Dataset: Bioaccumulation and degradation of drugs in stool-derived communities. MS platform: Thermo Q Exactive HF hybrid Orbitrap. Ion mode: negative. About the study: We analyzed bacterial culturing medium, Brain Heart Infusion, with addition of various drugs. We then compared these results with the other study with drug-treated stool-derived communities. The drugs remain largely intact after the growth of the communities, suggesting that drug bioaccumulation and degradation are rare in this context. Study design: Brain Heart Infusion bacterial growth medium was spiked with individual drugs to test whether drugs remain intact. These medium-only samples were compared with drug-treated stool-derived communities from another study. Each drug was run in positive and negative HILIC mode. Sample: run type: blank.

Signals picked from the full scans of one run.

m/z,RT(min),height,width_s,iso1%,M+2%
180.973,3.37,1.3e6,13,3,2
96.969,3.37,6.7e5,3,-,-
152.978,3.37,2.7e5,11,-,-
230.956,3.38,4.6e5,12,-,-
68.995,3.38,1.4e6,2,-,-
178.977,3.38,3.6e5,11,5,-
206.972,3.38,3.0e5,12,-,-
113.006,3.38,2.5e5,4,-,-
154.974,3.39,5.6e5,13,-,-
89.024,3.39,7.9e5,4,-,-
87.008,3.39,2.7e5,9,-,-
132.867,3.40,4.6e5,7,-,-
134.864,3.41,3.2e5,42,-,-
61.987,3.42,1.0e6,2,-,-
89.024,3.42,7.6e5,4,-,-
102.948,3.42,4.5e5,17,-,-
91.003,3.42,3.8e6,6,-,-
68.995,3.42,1.6e6,4,-,-
96.969,3.42,6.8e5,4,-,-
121.029,3.42,4.4e5,27,-,-
112.963,3.43,2.4e5,2,-,-
91.003,3.45,3.4e6,2,-,-
96.969,3.49,6.2e5,2,-,-
112.985,3.49,1.2e7,9,-,-
89.024,3.49,7.2e5,4,-,-
91.003,3.52,3.5e6,3,-,-
112.985,3.52,1.2e7,4,-,-
132.867,3.53,4.5e5,5,-,-
214.880,3.53,4.4e5,29,-,-
96.969,3.54,6.2e5,2,-,-
116.928,3.55,1.1e6,8,-,-
113.988,3.55,2.7e5,23,-,-
89.024,3.56,6.9e5,5,-,-
96.969,3.56,6.1e5,2,-,-
116.928,3.57,1.2e6,2,-,-
146.938,3.57,1.9e6,5,-,-
112.985,3.60,1.1e7,2,-,-
116.928,3.61,1.1e6,3,-,-
61.987,3.62,1.0e6,2,-,-
112.985,3.63,1.2e7,2,-,-
132.867,3.64,4.1e5,5,-,-
91.003,3.66,3.6e6,1,-,-
61.987,3.66,1.1e6,4,-,-
112.985,3.67,1.2e7,3,-,-
91.003,3.67,3.6e6,2,-,-
68.995,3.67,1.5e6,5,-,-
187.861,3.68,7.5e5,19,-,-
197.963,3.68,6.6e5,41,-,-
132.867,3.68,3.7e5,2,-,-
189.858,3.68,5.1e5,21,-,-
68.995,3.70,1.3e6,5,-,-
61.987,3.72,1.1e6,7,-,-
91.003,3.73,3.5e6,3,-,-
162.839,3.73,4.4e5,13,3,-
112.985,3.74,1.1e7,3,-,-
160.841,3.74,4.6e5,12,-,-
240.911,3.75,2.9e5,20,-,-
116.928,3.79,1.6e6,9,-,-
191.019,3.79,4.5e5,25,-,-
115.920,3.79,3.8e5,5,-,-
100.933,3.79,3.1e5,5,-,-
